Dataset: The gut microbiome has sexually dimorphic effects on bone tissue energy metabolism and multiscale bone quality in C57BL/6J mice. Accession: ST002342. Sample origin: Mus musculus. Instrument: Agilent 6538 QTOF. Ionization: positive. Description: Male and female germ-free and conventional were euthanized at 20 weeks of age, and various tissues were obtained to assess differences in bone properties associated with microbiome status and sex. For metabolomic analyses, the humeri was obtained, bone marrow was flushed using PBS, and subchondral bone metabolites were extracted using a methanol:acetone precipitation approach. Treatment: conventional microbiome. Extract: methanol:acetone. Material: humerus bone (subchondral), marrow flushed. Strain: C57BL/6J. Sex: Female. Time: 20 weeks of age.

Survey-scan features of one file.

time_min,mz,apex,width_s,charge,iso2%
0.19,158.959,2.6e4,39,-,-
0.19,150.123,2.3e4,42,1,-
0.19,138.097,1.5e4,40,-,-
0.19,362.917,1.0e4,11,-,-
0.19,430.908,9.7e3,39,-,-
0.21,294.932,1.9e4,39,-,-
0.21,137.110,1.0e4,41,-,-
0.21,162.123,1.0e4,41,-,-
0.21,212.140,9.7e3,41,-,-
0.23,148.110,1.0e4,42,-,-
0.25,105.951,5.3e4,41,1,-
0.25,108.077,1.2e4,42,1,-
0.28,122.095,2.0e5,35,-,-
0.28,102.127,1.7e5,34,-,-
0.28,261.128,9.6e3,35,1,-
0.30,132.984,8.8e3,39,-,-
0.32,162.992,8.8e3,38,-,-
0.37,135.001,1.2e4,39,-,-
0.39,123.088,1.3e5,42,-,-
0.44,125.087,8.9e3,38,-,-
0.69,138.101,1.0e4,12,-,-
0.69,184.977,8.0e3,31,-,-
0.84,553.251,1.3e4,5,-,-
0.87,419.179,2.8e4,5,-,-
0.87,673.493,1.2e4,5,-,-
0.87,659.281,1.1e4,4,-,-
0.89,521.299,6.7e4,5,-,-
0.89,343.216,1.8e4,4,-,-
0.98,460.262,9.5e5,7,1,-
1.00,625.385,3.6e6,5,1,7
1.00,581.354,2.9e6,5,1,3
1.00,537.333,2.1e6,5,1,-
1.00,493.306,1.2e6,5,1,-
1.00,560.407,1.0e6,5,1,-
1.00,648.459,1.0e6,5,1,-
1.00,851.389,9.0e5,8,1,16
1.00,576.401,8.7e5,7,1,-
1.00,415.208,7.2e5,7,1,-
1.00,516.380,5.5e5,5,1,-
1.00,449.279,4.4e5,5,1,-
1.00,532.379,4.2e5,5,1,-
1.00,605.438,3.9e5,5,1,-
1.00,472.353,2.8e5,5,1,-
1.00,641.358,2.4e5,5,1,-
1.00,119.082,1.8e5,7,-,-
1.00,405.255,1.5e5,5,-,-
1.00,488.352,1.5e5,5,-,-
1.00,130.155,1.4e5,5,-,-
1.00,553.308,7.8e4,5,-,-
1.00,268.205,7.7e4,5,-,-
1.00,598.331,5.5e4,8,-,-
1.00,103.952,4.1e4,4,-,-
1.00,214.248,3.7e4,4,-,-
1.03,245.133,2.9e6,7,1,-
1.03,669.410,2.2e6,7,1,8
1.03,437.183,1.6e6,11,1,5
1.03,620.428,1.1e6,5,1,7
1.03,103.074,7.1e4,7,-,-
1.03,100.109,5.1e4,7,-,-
1.03,150.123,4.7e4,5,-,-
1.05,664.453,1.1e6,7,1,9
1.05,289.155,1.1e6,10,1,-
1.05,685.386,2.5e5,8,1,-
1.05,136.110,1.1e5,8,-,-
1.05,488.290,1.1e5,12,1,-
1.05,720.515,6.3e4,5,-,-
1.05,284.203,4.4e4,7,-,-
1.07,122.095,3.2e5,14,1,-
1.07,453.164,1.1e5,14,1,-
1.12,713.437,1.0e6,12,1,10
1.12,708.476,7.0e5,11,1,10
1.12,729.410,2.5e5,8,1,16
1.12,312.230,1.7e5,14,-,-
1.12,764.539,3.5e4,5,-,-
1.12,313.239,2.6e4,8,-,-
1.14,102.127,2.7e5,18,1,-
1.14,231.117,4.7e4,11,-,-
1.18,560.407,6.3e5,11,1,7
1.18,628.336,1.9e5,25,1,-
1.23,752.509,3.8e5,8,1,11
1.23,243.117,5.9e4,15,-,-
1.25,780.536,6.7e5,11,1,11
1.25,578.406,2.4e4,8,-,-
1.28,605.438,4.7e5,10,1,-
1.30,174.143,4.7e5,22,-,-
1.32,648.459,2.2e6,8,1,8
1.32,192.155,1.0e6,20,1,-
1.32,356.256,9.0e4,15,1,-
1.32,156.135,7.1e4,25,-,-
1.32,474.252,5.7e4,11,-,-
1.32,134.113,5.4e4,19,-,-
1.32,175.150,5.1e4,22,-,-
1.32,116.102,4.9e4,22,-,-
1.32,622.431,3.2e4,12,-,-
1.32,262.196,3.2e4,20,-,-
1.32,444.272,2.8e4,15,-,-
1.34,138.097,4.1e4,8,-,-
1.34,275.107,3.0e4,20,-,-
1.34,400.250,2.5e4,14,-,-
1.34,267.056,2.1e4,12,-,-
1.34,794.522,1.7e4,11,-,-
1.37,824.562,4.1e5,10,1,13
1.37,321.123,4.2e4,20,-,-
1.37,298.220,2.3e4,11,-,-
1.37,342.205,1.9e4,10,-,-
1.39,692.488,1.5e6,12,1,10
1.39,817.457,6.5e4,38,1,-
1.39,319.132,4.3e4,22,-,-
1.39,706.478,1.9e4,5,-,-
1.39,214.197,1.6e4,19,-,-
1.41,669.410,6.7e5,8,1,9
1.41,664.453,5.6e5,10,1,8
1.41,685.386,2.0e5,8,1,16
1.41,342.244,1.7e4,12,-,-
1.43,214.136,4.6e5,38,1,-
1.43,275.141,2.8e4,16,-,-
1.43,488.298,1.7e4,16,-,-
1.43,303.135,1.2e4,10,-,-
1.46,289.036,6.0e4,29,-,-
1.46,333.182,4.8e4,19,-,-
1.46,287.059,1.9e4,10,-,-
1.48,319.163,2.2e4,18,-,-
1.48,160.127,1.4e4,10,-,-
1.48,421.196,1.2e4,8,-,-
1.50,736.510,7.7e5,19,1,10
1.53,713.437,8.2e5,11,1,9
1.53,708.476,4.8e5,14,1,11
1.53,729.410,2.0e5,11,1,16
1.53,868.586,7.5e4,23,1,15
1.53,195.117,2.6e4,18,-,-
1.55,174.010,2.6e4,25,-,-
1.57,840.558,5.3e4,42,-,-
1.57,861.487,3.4e4,18,1,-
1.57,363.155,2.4e4,37,-,-
1.57,386.230,9.4e3,18,-,-
1.57,842.565,8.0e3,31,-,-
1.59,219.106,1.9e4,25,-,-
1.62,391.188,9.4e3,14,-,-
1.64,173.076,4.8e4,25,-,-
1.64,465.222,1.4e4,15,-,-
1.64,363.189,9.4e3,10,-,-
1.68,757.458,7.4e5,12,1,10
1.68,752.509,3.4e5,15,1,11
1.68,773.431,1.3e5,15,1,18
1.75,170.114,7.7e3,18,-,-
1.78,217.097,1.3e6,23,1,-
1.78,112.072,9.1e3,19,-,-
1.80,509.252,1.2e4,20,-,-
1.80,905.510,1.0e4,27,-,-
1.80,435.215,9.5e3,14,-,-
1.80,204.118,8.1e3,19,-,-
1.84,884.587,2.4e4,26,1,-
1.87,801.487,5.3e5,14,1,11
1.87,796.533,1.8e5,15,1,12
1.87,160.127,1.6e4,53,-,-
1.87,819.467,1.1e4,19,-,-
1.89,825.561,6.4e4,10,-,-
1.89,550.620,9.8e3,42,-,-
1.91,116.102,1.8e4,18,-,-
1.93,102.088,7.4e4,98,-,-
1.93,123.054,4.7e4,12,-,-
1.93,203.011,3.4e4,35,-,-
1.93,912.614,2.2e4,26,1,-
1.93,133.084,1.0e4,19,-,-
1.93,240.149,8.1e3,10,-,-
1.96,197.001,1.3e5,20,1,-
1.96,239.142,7.4e4,15,-,-
1.96,284.203,6.9e4,15,1,-
1.98,553.275,1.0e4,16,-,-
2.00,407.182,3.0e4,22,-,-
2.00,479.241,8.2e3,10,-,-
2.02,841.556,2.7e4,41,-,-
2.02,152.102,9.9e3,45,-,-
2.02,414.981,9.9e3,14,-,-
2.05,845.516,4.1e5,11,1,12
2.05,218.982,5.8e4,26,-,-
2.05,434.250,5.3e4,10,2,-
2.07,138.097,7.5e4,12,-,-
2.07,368.417,1.7e4,26,-,-
2.07,354.958,1.6e4,19,-,-
2.07,110.031,1.4e4,26,-,-
2.09,261.128,2.3e6,19,1,2
2.09,153.039,3.7e4,23,-,-
2.09,120.097,2.7e4,11,-,-
2.09,135.001,2.1e4,59,-,-
2.09,286.971,1.6e4,23,-,-
2.12,270.975,1.0e4,31,-,-
2.14,328.230,2.9e4,16,-,-
2.16,451.212,1.9e4,14,-,-
2.16,242.277,1.7e4,35,-,-
2.16,258.275,1.7e4,33,-,-
2.16,123.154,8.7e3,5,-,-
2.18,214.248,3.8e4,30,1,-
2.18,437.190,1.4e4,20,-,-
2.18,597.302,8.3e3,15,-,-
2.21,230.245,2.8e4,30,-,-
2.23,889.538,2.5e5,11,1,14
2.23,456.264,1.5e5,11,2,-
2.23,130.155,3.6e4,38,-,-
2.23,203.046,2.8e4,18,-,-
2.23,104.990,2.3e4,18,-,-
2.23,283.172,1.5e4,15,-,-
2.27,305.154,1.2e6,16,1,2
2.30,104.360,8.4e3,19,-,-
2.32,137.106,3.1e4,93,-,-
2.32,139.104,8.8e3,42,-,-
2.34,977.594,2.4e4,27,1,-
2.34,106.108,1.2e4,37,-,-
2.34,104.300,1.2e4,12,-,-
2.34,184.089,9.0e3,33,-,-
2.37,372.252,2.4e4,14,-,-
2.37,212.140,1.3e4,97,-,-
2.39,226.948,6.9e4,38,-,-
2.39,495.231,1.5e4,19,-,-
2.39,216.918,9.2e3,38,-,-
2.39,344.222,9.0e3,14,-,-
2.39,139.100,8.4e3,19,-,-
2.41,478.275,1.9e5,12,2,-
2.41,350.184,1.2e5,15,-,-
2.41,933.562,8.7e4,26,1,16
2.41,120.101,4.6e4,90,-,-
2.41,475.799,2.1e4,12,2,-
2.41,327.197,1.4e4,14,-,-
2.41,430.908,8.3e3,25,-,-
2.41,486.264,7.9e3,5,-,-
2.43,158.959,2.2e4,45,-,-
2.43,447.901,9.6e3,14,-,-
2.43,928.606,7.8e3,7,-,-
2.46,349.176,7.8e5,14,-,-
2.46,138.122,3.1e4,108,-,-
2.48,365.153,2.5e4,14,-,-
2.48,351.180,2.1e4,14,-,-
2.48,464.885,1.1e4,15,-,-
2.50,104.104,4.0e6,91,1,-
2.50,116.106,2.7e4,80,-,-
2.50,260.925,8.9e3,10,-,-
2.50,175.952,8.7e3,18,-,-
2.50,617.850,8.4e3,10,-,-
2.50,532.877,8.2e3,18,-,-
2.50,549.861,8.1e3,10,-,-
2.52,123.088,6.2e5,59,-,-
2.52,107.965,7.6e4,18,-,-
2.52,148.110,1.8e4,129,-,-
2.52,539.262,8.7e3,22,-,-
2.52,104.374,8.4e3,8,-,-
2.52,174.203,7.8e3,40,-,-
2.55,243.936,4.7e4,25,-,-
2.55,104.257,1.5e4,91,-,-
2.55,104.282,1.3e4,12,-,-
2.55,226.152,1.0e4,91,-,-
2.55,481.879,7.9e3,8,-,-
2.57,162.109,1.6e4,60,-,-
2.57,172.130,1.1e4,38,-,-
2.57,192.237,9.1e3,46,-,-
2.59,522.801,3.3e4,23,2,-
2.59,192.121,1.9e4,26,-,-
2.62,500.290,1.5e5,12,2,-
2.62,395.208,1.8e4,14,-,-
2.62,123.939,9.8e3,50,-,-
2.64,508.280,3.3e4,7,-,-
2.64,497.812,2.6e4,10,2,-
2.64,993.566,9.1e3,7,-,-
2.64,212.997,9.0e3,10,-,-
2.64,476.292,8.0e3,12,-,-
2.66,234.976,1.1e4,19,-,-
2.68,393.206,5.7e5,14,1,-
2.71,409.178,2.2e5,8,1,10
2.71,388.249,3.7e4,11,1,-
2.71,371.219,1.9e4,11,-,-
2.71,160.132,1.1e4,11,-,-
2.71,416.278,9.5e3,12,-,-
2.73,316.980,1.3e4,14,-,-
2.73,139.100,1.0e4,12,-,-
2.73,385.171,9.5e3,8,-,-
2.73,182.009,8.4e3,18,-,-
2.75,202.987,3.9e4,22,-,-
2.75,218.962,1.7e4,22,-,-
2.75,104.317,8.2e3,12,-,-
2.77,118.120,3.8e4,142,-,-
2.77,313.048,3.5e4,18,-,-
2.80,181.007,1.1e5,20,-,-
2.80,329.018,1.1e4,19,-,-
2.82,137.041,2.5e5,20,1,-
2.82,196.982,2.8e4,16,-,-
2.82,110.031,1.5e4,22,-,-
2.82,140.103,1.4e4,15,-,-
2.84,522.300,6.0e4,25,-,-
2.84,159.025,5.2e4,19,-,-
2.84,530.287,4.6e4,12,2,-
2.84,291.062,4.3e4,18,1,-
2.84,519.823,1.7e4,22,2,-
2.84,119.032,1.4e4,20,-,-
2.84,552.801,1.1e4,8,-,-
2.84,307.041,8.6e3,14,-,-
2.84,541.833,7.6e3,20,-,-
2.86,152.115,1.7e4,109,-,-
2.86,538.277,1.3e4,11,2,-
2.91,124.086,9.8e5,94,1,-
2.91,437.227,4.1e5,14,1,4
2.91,453.201,3.4e5,14,1,11
2.91,138.101,1.2e5,44,-,-
2.91,432.274,3.8e4,14,1,-
2.91,460.307,1.1e4,11,-,-
2.91,415.250,1.0e4,11,-,-
2.93,112.046,1.7e4,45,-,-
2.93,166.128,1.2e4,95,-,-
2.96,266.068,2.0e4,35,-,-
2.96,221.035,1.3e4,33,-,-
2.98,205.063,2.7e5,20,1,-
2.98,139.104,1.2e4,52,-,-
3.00,147.087,7.7e3,53,-,-
3.02,227.048,8.9e4,38,1,-
3.02,295.033,1.4e4,40,-,-
3.02,508.280,1.2e4,18,-,-
3.05,552.302,3.1e4,20,2,-
3.05,160.127,1.2e4,50,-,-
3.07,544.313,2.8e4,22,2,-
3.07,371.159,1.5e4,8,-,-
3.07,357.143,1.5e4,8,-,-
3.09,244.072,2.1e4,22,-,-
3.09,104.229,1.4e4,20,-,-
3.11,104.289,1.1e4,19,-,-
3.11,104.300,9.7e3,30,-,-
3.11,291.139,8.3e3,11,-,-
3.14,481.253,3.1e5,14,1,5
3.14,497.230,2.8e5,12,1,11
3.14,476.299,2.2e4,14,-,-
3.16,504.328,1.0e4,11,-,-
3.21,104.246,1.2e4,23,-,-
3.25,134.093,1.5e4,120,-,-
3.30,206.065,9.1e3,23,-,-
3.32,526.282,5.2e4,12,-,-
3.32,363.023,9.8e3,25,-,-
3.32,542.327,7.9e3,8,-,-
3.36,363.016,1.0e4,11,-,-
3.39,541.259,2.3e5,11,1,12
3.39,525.285,2.1e5,12,-,-
3.39,542.254,5.5e4,16,1,11
3.39,243.019,1.4e4,45,-,-
3.39,527.288,1.1e4,11,-,-
3.41,553.308,7.7e3,14,-,-
3.43,560.292,1.2e4,10,2,-
3.46,152.055,8.5e3,8,-,-
3.52,103.952,1.3e5,84,-,-
3.52,105.951,6.5e4,84,-,-
3.52,122.923,1.1e4,26,-,-
3.57,242.922,2.5e4,30,-,-
3.57,158.959,1.2e4,37,-,-
3.57,116.102,1.1e4,18,-,-
3.57,564.349,1.1e4,10,-,-
3.59,585.277,1.5e5,10,1,14
3.59,226.948,3.7e4,37,-,-
3.59,582.302,1.4e4,14,2,-
3.59,637.295,9.3e3,8,-,-
3.61,574.315,2.9e4,15,2,-
3.61,566.325,2.6e4,15,2,-
3.61,592.383,8.1e3,8,-,-
3.64,122.095,4.0e5,82,-,-
3.64,569.309,1.8e5,10,1,6
3.64,136.110,7.7e4,94,-,-
3.64,108.077,3.8e4,80,-,-
3.64,150.123,2.5e4,116,-,-
3.64,216.918,2.3e4,10,-,-
3.64,232.891,1.8e4,27,-,-
3.64,218.915,8.1e3,10,-,-
3.66,120.097,3.0e4,40,-,-
3.66,588.343,1.3e4,20,2,-
3.66,121.086,1.2e4,90,-,-
3.73,104.104,5.3e6,49,1,-
3.73,104.392,1.1e4,14,-,-
3.73,104.413,1.0e4,12,-,-
3.73,104.449,8.6e3,10,-,-
3.75,104.460,8.2e3,18,-,-
3.77,112.895,7.7e4,22,-,-
3.77,114.891,3.9e4,22,-,-
3.77,104.282,1.9e4,26,-,-
3.80,116.102,9.1e3,10,-,-
3.82,120.101,2.6e4,35,-,-
3.82,162.123,2.0e4,119,-,-
3.82,596.325,1.6e4,11,2,-
3.84,266.068,3.2e4,22,1,-
3.86,629.305,8.7e4,11,1,15
3.86,613.337,7.0e4,11,1,7
3.86,112.046,5.0e4,40,1,-
3.86,282.043,3.1e4,38,1,-
3.86,104.339,1.2e4,12,-,-
3.89,106.112,1.4e4,31,-,-
3.91,248.866,1.1e4,22,-,-
3.98,207.987,1.5e4,11,-,-
4.00,132.075,1.4e5,14,1,-
4.00,192.010,5.8e4,10,-,-
4.00,176.035,4.7e4,10,-,-
4.00,138.101,3.2e4,14,-,-
4.00,136.045,1.9e4,12,-,-
4.00,610.352,1.1e4,12,2,-
4.02,618.343,2.2e4,12,2,-
4.02,626.324,1.2e4,10,2,-
4.05,154.056,1.3e4,14,-,-
4.09,316.980,2.0e4,8,-,-
4.09,187.955,1.1e4,22,-,-
